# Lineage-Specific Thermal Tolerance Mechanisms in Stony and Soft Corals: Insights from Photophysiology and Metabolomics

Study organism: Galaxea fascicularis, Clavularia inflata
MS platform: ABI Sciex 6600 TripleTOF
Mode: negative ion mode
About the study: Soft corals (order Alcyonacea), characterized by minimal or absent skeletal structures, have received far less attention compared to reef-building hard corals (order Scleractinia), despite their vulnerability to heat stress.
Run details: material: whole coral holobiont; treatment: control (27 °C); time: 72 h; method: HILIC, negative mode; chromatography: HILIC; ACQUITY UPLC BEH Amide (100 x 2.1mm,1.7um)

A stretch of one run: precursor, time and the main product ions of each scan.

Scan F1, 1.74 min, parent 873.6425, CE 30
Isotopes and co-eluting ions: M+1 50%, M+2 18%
61.9893 ... 788
710.5134 ... 60
711.5424 ... 51
799.6028 ... 36
810.6499 ... 606
811.6728 ... 41
813.6548 ... 193
813.6765 ... 37
873.6336 ... 999

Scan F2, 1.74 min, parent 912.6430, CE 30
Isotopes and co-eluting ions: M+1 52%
103.0021 ... 173
722.5257 ... 41
723.5159 ... 369
808.6320 ... 999
912.6399 ... 584

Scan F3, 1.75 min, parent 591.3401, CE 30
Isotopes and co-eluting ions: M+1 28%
514.2913 ... 90
532.2994 ... 57
564.3314 ... 999
591.3357 ... 461

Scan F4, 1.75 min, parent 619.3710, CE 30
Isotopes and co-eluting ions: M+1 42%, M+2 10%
421.2724 ... 45
560.3322 ... 53
592.3636 ... 999
619.3765 ... 672

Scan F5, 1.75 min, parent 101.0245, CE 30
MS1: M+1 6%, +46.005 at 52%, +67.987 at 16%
99.9286 ... 999

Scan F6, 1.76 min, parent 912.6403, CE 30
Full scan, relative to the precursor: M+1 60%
103.0030 ... 164
722.5219 ... 52
723.5189 ... 151
808.6285 ... 999
810.6479 ... 99
912.6387 ... 550

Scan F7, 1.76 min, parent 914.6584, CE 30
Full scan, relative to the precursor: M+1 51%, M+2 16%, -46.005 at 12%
103.0032 ... 225
810.6525 ... 999
914.6625 ... 761

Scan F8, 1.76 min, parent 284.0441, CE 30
79.9589 ... 65
94.9808 ... 999

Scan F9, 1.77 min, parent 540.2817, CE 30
142.9919 ... 108
153.0558 ... 147
155.0688 ... 155
333.2095 ... 227
351.1235 ... 127
351.2172 ... 999

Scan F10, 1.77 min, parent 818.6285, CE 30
714.5614 ... 163
744.5453 ... 204
777.5627 ... 76
780.6257 ... 76
782.6097 ... 999
784.5459 ... 57
784.5648 ... 114

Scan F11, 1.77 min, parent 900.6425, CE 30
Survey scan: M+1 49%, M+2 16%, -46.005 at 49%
103.0043 ... 215
796.6328 ... 999
900.6508 ... 686

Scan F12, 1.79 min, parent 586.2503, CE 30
126.0544 ... 43
253.0999 ... 46
289.1848 ... 98
397.2909 ... 115
482.1750 ... 42
482.2025 ... 158
482.2243 ... 42
510.1990 ... 999
559.3085 ... 136

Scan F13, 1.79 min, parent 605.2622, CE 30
94.9805 ... 187
407.2684 ... 77
490.3203 ... 807
578.3408 ... 999
578.3663 ... 138

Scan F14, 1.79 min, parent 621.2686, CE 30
156.0662 ... 64
284.2426 ... 52
328.2413 ... 195
437.2784 ... 43
544.3199 ... 72
547.3489 ... 144
577.1913 ... 74
577.2485 ... 739
594.3625 ... 999

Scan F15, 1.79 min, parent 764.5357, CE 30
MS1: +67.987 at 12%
303.2294 ... 452
726.5520 ... 999
728.5685 ... 300
764.5330 ... 820

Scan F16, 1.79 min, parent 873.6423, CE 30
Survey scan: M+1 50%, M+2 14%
61.9888 ... 709
769.5937 ... 61
808.6373 ... 144
813.6591 ... 127
873.6412 ... 999

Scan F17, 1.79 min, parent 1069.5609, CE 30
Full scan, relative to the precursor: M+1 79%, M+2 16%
196.0687 ... 14
274.0012 ... 13
1069.5658 ... 999

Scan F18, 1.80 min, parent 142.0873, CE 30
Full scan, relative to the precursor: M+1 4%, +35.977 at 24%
42.0014 ... 362
79.9591 ... 999

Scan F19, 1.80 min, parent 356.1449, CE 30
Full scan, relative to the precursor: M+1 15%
123.0923 ... 999
126.0524 ... 75
127.0607 ... 96
140.0741 ... 42
167.0340 ... 69
167.0806 ... 92
320.2320 ... 512
338.2464 ... 132

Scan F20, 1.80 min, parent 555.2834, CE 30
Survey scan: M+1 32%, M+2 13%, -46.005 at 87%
225.0091 ... 7
555.2866 ... 999

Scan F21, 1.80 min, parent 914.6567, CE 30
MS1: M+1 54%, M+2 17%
103.0027 ... 191
810.6455 ... 999
914.6569 ... 779

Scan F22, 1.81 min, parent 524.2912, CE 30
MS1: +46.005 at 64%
184.0694 ... 53
228.2056 ... 42
273.2211 ... 312
317.2128 ... 146
331.2659 ... 293
335.2234 ... 999
377.2396 ... 83
395.2470 ... 534

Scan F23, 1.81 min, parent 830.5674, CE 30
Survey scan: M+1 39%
103.0033 ... 135
709.5024 ... 80
726.5563 ... 999
726.6625 ... 54
756.5771 ... 221
756.6143 ... 62
768.5842 ... 56
778.5836 ... 210
780.5751 ... 357
780.6070 ... 210
794.6070 ... 42
794.6255 ... 106
818.5828 ... 57

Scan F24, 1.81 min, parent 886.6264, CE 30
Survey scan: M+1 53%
103.0028 ... 198
782.6193 ... 999
886.6132 ... 163
886.6324 ... 357

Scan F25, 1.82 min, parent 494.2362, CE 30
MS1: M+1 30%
89.0220 ... 236
107.0497 ... 86
110.0395 ... 87
121.1042 ... 137
123.0842 ... 415
134.0739 ... 675
143.0360 ... 124
161.0438 ... 211
175.1151 ... 165
177.1348 ... 221
225.1647 ... 999
243.1747 ... 617

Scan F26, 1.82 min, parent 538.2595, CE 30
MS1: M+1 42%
57.0384 ... 78
85.0314 ... 48
109.0635 ... 81
121.0968 ... 128
124.0397 ... 57
143.0340 ... 154
153.0547 ... 48
153.0622 ... 96
155.0705 ... 386
156.0603 ... 226
177.1279 ... 189
193.1193 ... 54
269.1817 ... 254
313.1738 ... 46
331.1885 ... 423
345.2356 ... 48
349.1946 ... 999
349.2112 ... 796
464.3254 ... 278

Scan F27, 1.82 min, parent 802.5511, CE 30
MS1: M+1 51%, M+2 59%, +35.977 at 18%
303.2400 ... 71
726.5474 ... 279
728.5481 ... 182
750.5447 ... 250
752.5611 ... 999

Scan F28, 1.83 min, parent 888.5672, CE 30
103.0030 ... 165
780.6171 ... 53
782.6223 ... 68
783.6262 ... 80
784.6161 ... 999
888.5548 ... 85

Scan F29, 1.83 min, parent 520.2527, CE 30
59.0132 ... 79
241.1586 ... 91
269.1920 ... 999
283.2665 ... 84
284.2658 ... 332
313.1787 ... 281
331.1778 ... 53
493.3076 ... 444

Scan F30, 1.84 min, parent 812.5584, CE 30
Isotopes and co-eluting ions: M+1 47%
685.4811 ... 5
712.5010 ... 10
738.4933 ... 8
752.5635 ... 34
753.5234 ... 7
780.5374 ... 6
785.5178 ... 19
785.5464 ... 102
809.9532 ... 7
812.5572 ... 999

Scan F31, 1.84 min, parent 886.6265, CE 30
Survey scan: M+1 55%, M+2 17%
103.0024 ... 224
752.5594 ... 89
782.6184 ... 999
886.6270 ... 519

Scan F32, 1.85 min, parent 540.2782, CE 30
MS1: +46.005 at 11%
112.0387 ... 90
142.9894 ... 217
143.0020 ... 77
150.0450 ... 104
163.1091 ... 82
165.1270 ... 137
169.0862 ... 83
190.0596 ... 147
315.1851 ... 189
351.1188 ... 240
351.2145 ... 999
450.1891 ... 226

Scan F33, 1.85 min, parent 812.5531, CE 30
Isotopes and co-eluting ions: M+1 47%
614.4567 ... 7
735.4968 ... 7
738.5065 ... 17
751.5500 ... 10
752.5523 ... 27
752.5865 ... 7
753.5223 ... 9
785.5445 ... 99
812.5599 ... 999

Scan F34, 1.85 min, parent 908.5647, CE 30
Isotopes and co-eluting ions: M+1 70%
103.0048 ... 121
141.0126 ... 142
143.0347 ... 134
327.2184 ... 54
341.2474 ... 165
437.2686 ... 250
705.4774 ... 79
719.4889 ... 100
745.4725 ... 999
746.4745 ... 592
746.4966 ... 245
750.5195 ... 205
754.5916 ... 103
782.6024 ... 125
784.6000 ... 209
789.5336 ... 650
790.5347 ... 168
804.5357 ... 720
804.5663 ... 847
804.6383 ... 170
858.5903 ... 219
908.5576 ... 180

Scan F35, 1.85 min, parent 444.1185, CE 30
61.9876 ... 255
193.0625 ... 601
212.0551 ... 315
237.0560 ... 999
255.2389 ... 259

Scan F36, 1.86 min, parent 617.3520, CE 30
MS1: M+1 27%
401.2402 ... 105
419.2572 ... 161
464.3090 ... 170
478.3139 ... 77
540.3090 ... 122
558.3238 ... 62
590.3356 ... 999
590.3546 ... 669
590.3964 ... 43
617.3536 ... 806

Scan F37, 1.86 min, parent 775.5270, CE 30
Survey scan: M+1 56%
61.9879 ... 999
265.1542 ... 116
715.5551 ... 855
775.5278 ... 792

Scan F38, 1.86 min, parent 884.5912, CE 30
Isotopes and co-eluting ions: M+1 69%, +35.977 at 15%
103.0029 ... 230
116.9286 ... 394
642.4262 ... 244
695.4718 ... 181
720.4614 ... 185
721.4709 ... 277
721.4823 ... 425
721.5180 ... 185
722.4785 ... 906
722.5139 ... 518
726.5272 ... 148
749.5151 ... 245
764.5626 ... 361
765.5577 ... 361
780.5380 ... 327
780.5818 ... 999
780.6115 ... 442
794.5513 ... 271
810.5535 ... 548
810.6245 ... 803
824.6515 ... 316
884.5861 ... 961

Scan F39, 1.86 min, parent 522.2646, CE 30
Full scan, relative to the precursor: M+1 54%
271.2064 ... 347
294.2466 ... 41
315.1931 ... 142
333.2083 ... 999

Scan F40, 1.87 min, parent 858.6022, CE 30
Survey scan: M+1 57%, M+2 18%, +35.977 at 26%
103.0018 ... 86
327.2306 ... 127
739.5146 ... 104
754.5093 ... 48
754.5618 ... 116
754.5894 ... 279
778.5673 ... 49
784.5706 ... 999
808.5880 ... 43
858.6048 ... 521

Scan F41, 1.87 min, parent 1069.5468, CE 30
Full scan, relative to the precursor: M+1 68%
1069.5613 ... 999
1069.7014 ... 14
1069.7297 ... 7
1069.7778 ... 5

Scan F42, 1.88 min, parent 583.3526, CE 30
364.2766 ... 168
394.2928 ... 999

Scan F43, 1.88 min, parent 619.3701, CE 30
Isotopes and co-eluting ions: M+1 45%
542.3197 ... 73
560.3329 ... 49
592.3639 ... 999
619.3732 ... 686

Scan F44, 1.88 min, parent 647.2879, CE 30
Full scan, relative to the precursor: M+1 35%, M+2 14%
75.0120 ... 69
103.0042 ... 712
156.0699 ... 99
244.0856 ... 165
342.1242 ... 49
367.1100 ... 101
464.3120 ... 285
588.3876 ... 193
592.3549 ... 999
592.3782 ... 322
619.3460 ... 198
619.3680 ... 264
620.3599 ... 99
620.4033 ... 824

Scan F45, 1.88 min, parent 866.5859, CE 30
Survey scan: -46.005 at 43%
745.5010 ... 64
780.6003 ... 46
792.5483 ... 999
792.6209 ... 79
866.5900 ... 44

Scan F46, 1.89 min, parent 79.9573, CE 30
79.9542 ... 999

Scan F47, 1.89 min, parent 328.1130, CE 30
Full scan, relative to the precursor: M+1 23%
71.0187 ... 72
95.0605 ... 713
96.9616 ... 42
112.0403 ... 615
139.0509 ... 999
141.0006 ... 102
142.0480 ... 102
288.1125 ... 219

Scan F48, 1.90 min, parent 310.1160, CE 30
71.0152 ... 122
96.9572 ... 999
121.0302 ... 478
310.1168 ... 638

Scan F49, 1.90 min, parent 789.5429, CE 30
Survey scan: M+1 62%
61.9880 ... 999
712.5289 ... 228
712.5455 ... 152
729.5422 ... 92
729.5755 ... 154
789.5385 ... 304

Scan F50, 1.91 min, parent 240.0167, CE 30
61.9879 ... 320
97.0300 ... 999
136.9948 ... 356
224.0242 ... 911

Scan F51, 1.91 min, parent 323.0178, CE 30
57.0389 ... 56
59.0150 ... 314
65.9976 ... 573
96.9599 ... 439
96.9637 ... 146
108.0101 ... 154
111.0138 ... 195
111.0215 ... 821
112.0379 ... 393
113.0204 ... 237
126.0538 ... 83
169.0898 ... 772
211.0087 ... 431
283.1297 ... 999

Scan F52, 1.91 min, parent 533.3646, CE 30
198.0289 ... 104
318.2077 ... 132
346.0860 ... 138
451.3232 ... 471
506.3303 ... 111
506.3599 ... 999
527.2517 ... 170

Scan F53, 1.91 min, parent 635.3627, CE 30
156.0734 ... 64
283.2632 ... 138
608.3484 ... 999
635.3680 ... 899

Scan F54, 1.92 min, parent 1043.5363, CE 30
752.5187 ... 17
752.5609 ... 169
1043.5459 ... 999

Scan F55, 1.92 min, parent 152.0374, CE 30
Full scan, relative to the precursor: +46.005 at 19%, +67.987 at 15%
41.0151 ... 102
45.9955 ... 108
79.9589 ... 999
114.9408 ... 85
116.9369 ... 460

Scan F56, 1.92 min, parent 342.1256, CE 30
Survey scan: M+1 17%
109.0776 ... 251
126.0548 ... 999
153.0675 ... 85

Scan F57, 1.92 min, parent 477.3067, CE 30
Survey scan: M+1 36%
284.2759 ... 41
395.2542 ... 465
450.2983 ... 999

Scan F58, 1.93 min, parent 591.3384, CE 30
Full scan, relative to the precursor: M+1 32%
514.2909 ... 66
532.3015 ... 45
564.3290 ... 999
591.3423 ... 519

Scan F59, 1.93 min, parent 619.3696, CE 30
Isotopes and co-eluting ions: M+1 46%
560.3342 ... 62
592.3622 ... 999
619.3710 ... 928

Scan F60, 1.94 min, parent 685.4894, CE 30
61.9890 ... 9
253.0913 ... 10
405.2946 ... 8
482.4280 ... 41
578.2506 ... 72
658.3842 ... 7
685.4915 ... 999
